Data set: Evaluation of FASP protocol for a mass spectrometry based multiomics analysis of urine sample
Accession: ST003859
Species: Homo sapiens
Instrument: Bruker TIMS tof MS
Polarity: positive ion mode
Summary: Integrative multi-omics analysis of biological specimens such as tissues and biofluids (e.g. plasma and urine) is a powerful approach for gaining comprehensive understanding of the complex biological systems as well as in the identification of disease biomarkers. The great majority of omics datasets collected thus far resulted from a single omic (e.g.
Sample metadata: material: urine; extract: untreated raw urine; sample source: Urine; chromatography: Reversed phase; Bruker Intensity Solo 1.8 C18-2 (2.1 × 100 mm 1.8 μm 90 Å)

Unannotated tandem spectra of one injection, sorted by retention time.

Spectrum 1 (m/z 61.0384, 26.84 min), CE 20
strong (>30%): 44.0117
medium (5-30%): 52.7544 53.8825

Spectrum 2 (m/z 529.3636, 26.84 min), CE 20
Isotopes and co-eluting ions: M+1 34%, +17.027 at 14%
strong (>30%): 45.0344 315.1985 341.9751 315.1744 273.2172
medium (5-30%): 91.1003 142.1146 145.8411 194.0538 203.8788 204.8495 212.1387 225.2793 242.2518

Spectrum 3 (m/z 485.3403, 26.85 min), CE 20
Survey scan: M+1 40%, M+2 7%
strong (>30%): 45.0324
medium (5-30%): 247.2016 165.0878 236.1355 148.0789 42.0560 64.9422 70.9071 81.9814 173.9191 184.9713 239.7484 251.1983 316.3946

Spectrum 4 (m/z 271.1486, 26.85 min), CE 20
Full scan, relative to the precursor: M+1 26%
strong (>30%): 133.9008 201.9201 55.9335 45.0323 192.9713
medium (5-30%): 127.9752 160.8326 180.1170 263.2926

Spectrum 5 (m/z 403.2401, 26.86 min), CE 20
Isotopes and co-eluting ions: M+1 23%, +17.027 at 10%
strong (>30%): 344.1671 180.8995 64.0007 83.0780 140.0238 152.9098 314.0004 316.8840 328.8836 338.9875 345.1093

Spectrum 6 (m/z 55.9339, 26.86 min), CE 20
strong (>30%): 49.2704

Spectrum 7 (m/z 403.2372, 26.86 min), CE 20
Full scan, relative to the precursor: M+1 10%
strong (>30%): 403.2377 185.8661 218.9042
medium (5-30%): 383.4639 130.0496 158.1786 159.0813 173.9398 266.2439 297.9895 349.8115

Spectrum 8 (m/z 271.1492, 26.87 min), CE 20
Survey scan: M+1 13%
strong (>30%): 43.0538
medium (5-30%): 130.9762 121.0587 180.0284 230.7617 257.9439

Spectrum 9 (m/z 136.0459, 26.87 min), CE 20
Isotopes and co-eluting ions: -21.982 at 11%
strong (>30%): 41.8555 83.7210 86.3647 88.5237 88.7175 102.3631 103.0385 105.1649 113.6010

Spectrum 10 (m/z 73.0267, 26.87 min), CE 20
strong (>30%): 55.9334
medium (5-30%): 56.4211 58.9251

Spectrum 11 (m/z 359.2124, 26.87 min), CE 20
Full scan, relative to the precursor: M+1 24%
strong (>30%): 121.0981 255.9844 299.0618 203.8457
medium (5-30%): 52.0626 63.0886 65.0917 112.1533 189.9291 194.1852 209.0504 302.8768 317.2003 339.8041

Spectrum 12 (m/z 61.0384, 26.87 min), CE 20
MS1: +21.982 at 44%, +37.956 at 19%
strong (>30%): 44.5882 49.0126 49.1976 50.1247

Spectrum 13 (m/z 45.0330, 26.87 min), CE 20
strong (>30%): 43.4412

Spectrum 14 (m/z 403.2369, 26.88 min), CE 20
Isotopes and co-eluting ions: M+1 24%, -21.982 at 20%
strong (>30%): 403.2390
medium (5-30%): 125.9424 291.0486 141.0542 172.1369 180.1339 225.9403 344.6831 344.9166 345.6964

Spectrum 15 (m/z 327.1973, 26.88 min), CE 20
strong (>30%): 45.0331 53.9957 133.0854 205.0544 283.0338
medium (5-30%): 53.9392 69.9314 172.0169 92.9837 130.0173 174.1223 184.8345 225.0128 253.1551

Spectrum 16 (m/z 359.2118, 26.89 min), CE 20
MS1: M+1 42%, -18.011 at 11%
strong (>30%): 359.2172 57.0675 304.9208
medium (5-30%): 45.0427 133.8263 209.1777 214.9960 219.7440 258.9850 319.0448 337.6982 340.3606

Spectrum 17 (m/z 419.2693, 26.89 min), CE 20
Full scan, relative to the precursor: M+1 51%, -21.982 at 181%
strong (>30%): 419.2679
medium (5-30%): 296.8450 118.9649 170.2163 179.9483 206.9695 238.1206 268.1708 303.3146 313.7164 334.7643 336.9419 390.4761 407.0151

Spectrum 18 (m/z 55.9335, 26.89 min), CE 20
strong (>30%): 55.9320

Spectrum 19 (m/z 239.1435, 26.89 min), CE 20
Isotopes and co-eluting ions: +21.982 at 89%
strong (>30%): 45.0329 43.0432 45.0414
medium (5-30%): 61.0395 156.9711
weak (<5%): 43.9399 48.0425 54.9550 110.9945 161.8047

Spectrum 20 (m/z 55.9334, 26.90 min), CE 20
strong (>30%): 55.9328
medium (5-30%): 45.1335 45.1398 47.1145 49.8014

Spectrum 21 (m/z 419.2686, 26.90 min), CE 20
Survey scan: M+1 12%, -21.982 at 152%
strong (>30%): 419.2713 61.0382
medium (5-30%): 359.2096 78.8693 96.9907 99.0322 101.0854 114.0387 122.9056 134.9487 219.8023 293.1527 297.1002 311.7846

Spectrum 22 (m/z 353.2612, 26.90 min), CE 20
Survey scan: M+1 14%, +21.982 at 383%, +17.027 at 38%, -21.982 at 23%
strong (>30%): 45.0328 121.0626 334.8873 205.9762
medium (5-30%): 56.9038 120.9480 138.1000 173.1447 239.1501 253.2551 284.3183 326.6755 346.1583

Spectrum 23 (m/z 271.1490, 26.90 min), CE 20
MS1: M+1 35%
strong (>30%): 148.9882 119.0455 202.9524
medium (5-30%): 242.2420 44.0316 158.2043 196.0381 209.7737 216.9710 230.0173

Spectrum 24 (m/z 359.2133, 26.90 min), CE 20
strong (>30%): 359.2117 148.9454 151.1459 168.9239
medium (5-30%): 189.1891 214.8347 236.9047 297.2791 314.8588 325.1546

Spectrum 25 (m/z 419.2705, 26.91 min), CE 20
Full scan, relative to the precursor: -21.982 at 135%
strong (>30%): 419.2683
medium (5-30%): 311.8534 333.1591 78.1062 81.9045 133.9590 179.9567 207.8206 219.0247 286.0222 301.8437 314.9648 321.8753 334.6550

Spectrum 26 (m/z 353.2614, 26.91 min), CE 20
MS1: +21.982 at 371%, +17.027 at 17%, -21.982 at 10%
strong (>30%): 160.0384 249.0957 73.0458 217.0385
medium (5-30%): 46.0643 107.1145 139.9458 223.0415 255.9008 277.1659 284.9759 303.2927

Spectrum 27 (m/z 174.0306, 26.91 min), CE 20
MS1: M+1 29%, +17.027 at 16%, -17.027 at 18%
strong (>30%): 145.1017
medium (5-30%): 82.9548 116.9983 118.9101 162.9423

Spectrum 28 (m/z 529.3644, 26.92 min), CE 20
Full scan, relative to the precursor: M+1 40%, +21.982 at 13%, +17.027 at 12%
strong (>30%): 291.2262
medium (5-30%): 99.8849 114.8862 176.8539 181.9908 190.2238 198.2007 238.0430 238.1012 261.1801 371.2970 374.0247 377.3147 404.8871

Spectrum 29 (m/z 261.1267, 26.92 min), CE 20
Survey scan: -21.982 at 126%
strong (>30%): 261.1242 137.1297 142.9982 114.9566
medium (5-30%): 70.9495 93.9226 142.8801 144.0398 167.9641 190.8487 222.8701 247.8615 256.8647

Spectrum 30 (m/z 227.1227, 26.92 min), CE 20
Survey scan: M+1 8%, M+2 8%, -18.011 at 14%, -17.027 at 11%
strong (>30%): 46.0750
medium (5-30%): 126.1609 152.1527 157.0578 170.0318 196.2495

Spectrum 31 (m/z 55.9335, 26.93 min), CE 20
strong (>30%): 44.5347 45.5600 47.0089 51.9991

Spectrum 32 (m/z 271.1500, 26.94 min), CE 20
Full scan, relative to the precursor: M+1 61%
strong (>30%): 141.0658 41.0380 55.9367 107.9273
medium (5-30%): 62.0443 87.9965 127.8614 161.9327 198.9050 204.8540

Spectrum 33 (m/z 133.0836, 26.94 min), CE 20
strong (>30%): 48.5472 54.3624 55.8394 58.5397 62.7595 72.1407 75.5877 85.5690 87.4313 93.1262 100.9780 111.5681

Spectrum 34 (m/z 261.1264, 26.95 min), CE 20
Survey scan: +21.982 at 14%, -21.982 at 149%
strong (>30%): 123.0117 56.9418 261.1242 55.9346 128.0596
medium (5-30%): 53.9021 61.8860 74.1083 98.9915 200.9807 219.2015 228.2686 249.8251 250.0040

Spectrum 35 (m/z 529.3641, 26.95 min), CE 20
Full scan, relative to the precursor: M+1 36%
strong (>30%): 335.2560 119.0847 45.0345 403.2254 423.7074
medium (5-30%): 304.1418 63.9203 102.0803 105.9157 106.0727 135.9071 197.0606 229.1267 253.0701

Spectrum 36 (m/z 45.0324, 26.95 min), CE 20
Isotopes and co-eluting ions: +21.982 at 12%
strong (>30%): 42.5364

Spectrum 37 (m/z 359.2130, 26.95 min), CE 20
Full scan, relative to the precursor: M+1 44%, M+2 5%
strong (>30%): 206.8749 175.0302 194.8490 184.9417 341.3118
medium (5-30%): 359.2130 49.9712 115.9026 162.0127 183.9637 192.2234 214.1534 248.0520 263.2773

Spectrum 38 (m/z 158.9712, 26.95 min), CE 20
strong (>30%): 55.9356 56.9403 59.0485 70.9581
medium (5-30%): 79.4510 85.5806 86.8679 88.7796 91.7631 95.4459 96.9536 119.1433

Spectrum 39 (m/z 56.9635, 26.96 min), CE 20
strong (>30%): 45.7799 47.9369

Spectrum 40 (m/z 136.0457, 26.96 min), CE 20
strong (>30%): 48.3656 51.9175 52.9532 61.4515 65.8752 67.1467 69.2964 69.7578 70.2193 70.9919 109.5552

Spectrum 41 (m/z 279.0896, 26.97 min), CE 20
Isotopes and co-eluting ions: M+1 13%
strong (>30%): 279.0913 220.9690 80.0575 135.9445 118.9408 55.9338 137.0954 202.9978 55.9451 117.9319 152.9638 142.9741 122.9975 132.9656

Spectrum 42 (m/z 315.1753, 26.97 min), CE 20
strong (>30%): 58.0717 57.0697 166.9305 209.8743
medium (5-30%): 195.9094 54.9200 68.0072 112.1533 151.2003 220.9035 241.1327 277.0194 293.8205

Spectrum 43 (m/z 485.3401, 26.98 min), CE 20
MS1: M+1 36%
strong (>30%): 177.1088 165.0905 359.1925 361.2478 384.2729
medium (5-30%): 45.0335 67.9515 81.9287 114.1360 144.8104 146.9727 148.0971 163.1671 201.0386

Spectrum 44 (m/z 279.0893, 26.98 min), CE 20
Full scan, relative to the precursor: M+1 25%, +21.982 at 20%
strong (>30%): 162.9608 45.0312 158.9701 133.9500 221.0275 59.0482 279.0877 171.0065 130.9761 159.9768 56.9641 135.9438 144.9544 56.9432

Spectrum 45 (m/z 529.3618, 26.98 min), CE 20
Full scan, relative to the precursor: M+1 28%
strong (>30%): 133.0836 209.1096 121.0997 441.3209 485.3357 71.0843
medium (5-30%): 409.9646 409.9821 56.0580 87.9140 105.9853 144.9466 161.1816 228.2330

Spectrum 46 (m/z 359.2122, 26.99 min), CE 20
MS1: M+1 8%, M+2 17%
strong (>30%): 359.2129
medium (5-30%): 131.9387 90.9548 97.9963 140.9777 145.0677 149.8159 151.0033 152.1023 164.1161 170.8320 182.1816 187.0291 210.8632

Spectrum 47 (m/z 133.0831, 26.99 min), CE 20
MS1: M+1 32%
strong (>30%): 103.8954 62.0035 96.0519 124.0654

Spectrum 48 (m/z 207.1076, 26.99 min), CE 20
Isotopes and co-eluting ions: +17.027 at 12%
strong (>30%): 135.0199
medium (5-30%): 54.9900 60.9793 64.9928 67.0643 106.0079 120.1525 136.0061 140.9031 144.1737 157.1839 195.7742 200.9673 204.8360

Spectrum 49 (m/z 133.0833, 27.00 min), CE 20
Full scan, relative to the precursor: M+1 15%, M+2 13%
strong (>30%): 99.0556 48.0665 71.0767 106.1245

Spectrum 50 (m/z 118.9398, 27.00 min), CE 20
strong (>30%): 41.2587 43.1454 46.0419 49.7792 49.8702 63.5188 72.2341 73.6328 75.8311 85.9241 97.6621

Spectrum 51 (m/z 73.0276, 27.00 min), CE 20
strong (>30%): 55.9323
medium (5-30%): 41.5844 52.9589 54.4226 57.4195 59.8845 61.3899 61.5008 69.1395

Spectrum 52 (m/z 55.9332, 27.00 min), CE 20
strong (>30%): 55.9323
medium (5-30%): 42.1621 47.6946

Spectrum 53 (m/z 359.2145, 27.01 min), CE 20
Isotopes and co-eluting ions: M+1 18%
strong (>30%): 359.2131 227.9503 140.9818
medium (5-30%): 227.7750 51.0716 52.9372 85.9941 110.0163 142.8801 155.8468 186.1360 220.8778 234.8384 271.0250

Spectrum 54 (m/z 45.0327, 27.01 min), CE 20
strong (>30%): 44.4204

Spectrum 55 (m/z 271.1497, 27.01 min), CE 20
strong (>30%): 72.9385 132.9016
medium (5-30%): 59.0193 92.0313 97.9466 99.0807 163.1029 184.7832 245.2356

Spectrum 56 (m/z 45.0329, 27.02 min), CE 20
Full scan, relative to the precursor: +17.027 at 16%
strong (>30%): 45.3852

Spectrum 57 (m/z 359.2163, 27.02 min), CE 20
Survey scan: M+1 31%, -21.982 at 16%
strong (>30%): 359.2159 71.0843 253.0696 180.8310 221.9948
medium (5-30%): 320.0732 87.0085 128.8300 150.9878 178.1229 278.0038 292.8541 297.8728 318.3939

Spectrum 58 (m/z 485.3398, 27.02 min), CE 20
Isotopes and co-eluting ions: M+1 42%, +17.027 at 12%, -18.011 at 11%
strong (>30%): 121.0645 73.0260 382.8451 135.1182 165.0316 271.1536
medium (5-30%): 359.1955 360.2340 384.3679 75.9489 131.0517 174.9196 264.0940 292.2546

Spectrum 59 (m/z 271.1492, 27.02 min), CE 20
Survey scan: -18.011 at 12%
strong (>30%): 45.0332 186.9578 55.9323 57.0676
medium (5-30%): 130.8682

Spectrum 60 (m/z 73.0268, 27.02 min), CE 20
strong (>30%): 56.9348
medium (5-30%): 46.6582 50.3107 65.3837 70.0100

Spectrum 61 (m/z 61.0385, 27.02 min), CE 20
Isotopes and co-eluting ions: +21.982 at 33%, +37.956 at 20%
strong (>30%): 58.9468

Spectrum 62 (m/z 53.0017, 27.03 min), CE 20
strong (>30%): 53.0009
medium (5-30%): 41.3637 48.1210

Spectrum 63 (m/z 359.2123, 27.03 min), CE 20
strong (>30%): 261.7976 61.0384 260.0100 359.2073 132.9856
medium (5-30%): 72.9546 80.0208 302.0649 350.8971 356.0149

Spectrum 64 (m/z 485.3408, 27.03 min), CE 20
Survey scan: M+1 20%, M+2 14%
strong (>30%): 45.0326 271.1501 371.8726 133.0851 121.0624 408.8687 359.2014 367.2768 253.1399
medium (5-30%): 347.8445 50.9437 101.8739 124.1389 134.0191

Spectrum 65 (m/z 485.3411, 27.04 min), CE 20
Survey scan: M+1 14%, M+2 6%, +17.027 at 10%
strong (>30%): 46.0399 311.8714 117.0666 45.0345 205.1019 359.2042 338.8888
medium (5-30%): 85.0174 98.0835 107.0364 145.1397 184.9884 207.1459 208.8868

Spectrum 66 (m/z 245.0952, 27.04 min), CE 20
strong (>30%): 43.0279 149.9269 58.0642
medium (5-30%): 120.8374 121.0967 170.1794 171.1485 210.9249

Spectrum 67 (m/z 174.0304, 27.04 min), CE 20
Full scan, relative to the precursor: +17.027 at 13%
strong (>30%): 55.9343 67.9333
medium (5-30%): 43.1950 53.2923 54.1216 57.5506 63.3285 80.5306 84.7018 88.7175 145.4277 146.8298 155.2352 160.6751

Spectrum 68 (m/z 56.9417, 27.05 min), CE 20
strong (>30%): 40.6301 48.8477 54.4053

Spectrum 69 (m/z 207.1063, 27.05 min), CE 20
strong (>30%): 73.0287 163.9552
medium (5-30%): 43.0113 49.0676 85.8658 97.9341 98.8665 112.9670 145.0677 168.1637

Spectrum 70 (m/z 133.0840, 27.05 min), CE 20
strong (>30%): 54.0141 55.4384 94.2825 95.6149 128.4984

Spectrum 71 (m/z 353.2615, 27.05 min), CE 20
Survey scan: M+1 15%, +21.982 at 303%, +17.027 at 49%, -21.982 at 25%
strong (>30%): 43.0535 103.0525
medium (5-30%): 319.2063 44.9394 58.9686 101.9596 194.8077 215.9974 233.0978 243.7856

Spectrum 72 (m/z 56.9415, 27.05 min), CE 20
strong (>30%): 55.9325
medium (5-30%): 56.2276 64.4580 74.8597 77.0486 94.7868 102.5795 107.4238 113.7167 115.6067 132.6688 139.8454 147.0394 153.1547

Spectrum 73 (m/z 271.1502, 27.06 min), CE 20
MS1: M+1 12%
strong (>30%): 45.0323 150.9108 254.2432 55.9355 144.9954 138.9606 150.9335 51.0355 227.9461
medium (5-30%): 167.9415 41.9725 76.9245 183.9467 211.8229

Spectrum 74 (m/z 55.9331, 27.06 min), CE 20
strong (>30%): 55.9340
medium (5-30%): 53.0218

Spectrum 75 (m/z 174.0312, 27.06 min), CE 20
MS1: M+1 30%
strong (>30%): 82.0269 126.1044 150.1393 164.1161 165.7916

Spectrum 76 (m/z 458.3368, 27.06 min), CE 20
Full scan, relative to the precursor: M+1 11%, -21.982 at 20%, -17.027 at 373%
strong (>30%): 315.1792 271.1514 381.8869
medium (5-30%): 77.9230 115.8552 158.8752 210.0743 221.9045 228.1381 276.0967 339.8273 363.3596 411.3581 451.1413

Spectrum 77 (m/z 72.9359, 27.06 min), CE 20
strong (>30%): 55.9340 42.0334
medium (5-30%): 40.1995 61.6982 70.9416

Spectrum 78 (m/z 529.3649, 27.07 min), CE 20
strong (>30%): 43.0536 119.0880 221.0856 291.2245 409.9255 315.1769 398.8316
medium (5-30%): 455.7518 359.1997 64.0951 86.0728 130.9509 160.9462 248.9291

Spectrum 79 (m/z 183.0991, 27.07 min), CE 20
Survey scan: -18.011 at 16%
strong (>30%): 56.9607 110.9845 132.8807 143.1395 169.1190

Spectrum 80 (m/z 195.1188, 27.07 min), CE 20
strong (>30%): 81.9589 152.9510
medium (5-30%): 43.9732 59.8918 103.0449 156.1766 175.1337

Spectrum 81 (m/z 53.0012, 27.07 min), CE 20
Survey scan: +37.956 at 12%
strong (>30%): 43.9836 46.9098 47.1426

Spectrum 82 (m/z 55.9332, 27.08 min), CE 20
strong (>30%): 55.9334

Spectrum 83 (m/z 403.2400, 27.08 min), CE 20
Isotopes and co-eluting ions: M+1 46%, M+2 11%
strong (>30%): 403.2402 262.0191
medium (5-30%): 231.8250 56.0004 56.9607 89.0968 105.1294 124.1354 149.8967 204.8585 245.7626 272.7302 287.2489 311.6931

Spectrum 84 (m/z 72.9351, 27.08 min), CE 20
strong (>30%): 55.9345
medium (5-30%): 51.5197 59.5857 61.9874

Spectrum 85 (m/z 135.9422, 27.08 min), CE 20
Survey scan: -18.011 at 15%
strong (>30%): 51.0221
medium (5-30%): 65.0689 125.9121 126.1574

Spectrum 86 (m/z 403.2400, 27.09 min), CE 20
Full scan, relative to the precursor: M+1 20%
strong (>30%): 403.2402
medium (5-30%): 89.8609 120.0543 200.1882 203.0941 217.1076 287.8380 359.0999 359.3799 379.9265 394.0029

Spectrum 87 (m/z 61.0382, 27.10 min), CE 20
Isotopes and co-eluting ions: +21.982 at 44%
strong (>30%): 40.8257 41.6148 50.0035 50.9078

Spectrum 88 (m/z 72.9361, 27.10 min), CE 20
strong (>30%): 42.2519 44.2258 46.8151 49.7848 51.2403 56.2064 64.4920

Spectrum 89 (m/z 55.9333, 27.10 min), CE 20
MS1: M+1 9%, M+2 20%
strong (>30%): 42.5364

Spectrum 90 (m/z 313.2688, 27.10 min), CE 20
strong (>30%): 57.0328 61.0382 235.9434 156.0748 73.0261 192.9187 313.2704
medium (5-30%): 286.0380 147.9494 253.9897 57.9902 99.0447 143.0605 148.1584

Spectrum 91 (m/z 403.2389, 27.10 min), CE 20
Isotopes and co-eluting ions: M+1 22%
strong (>30%): 403.2412 383.9531 45.0319 58.0718
medium (5-30%): 258.0172 42.9227 51.0582 62.9189 93.8587 106.1115 112.9570 191.1571 207.7979 208.2513
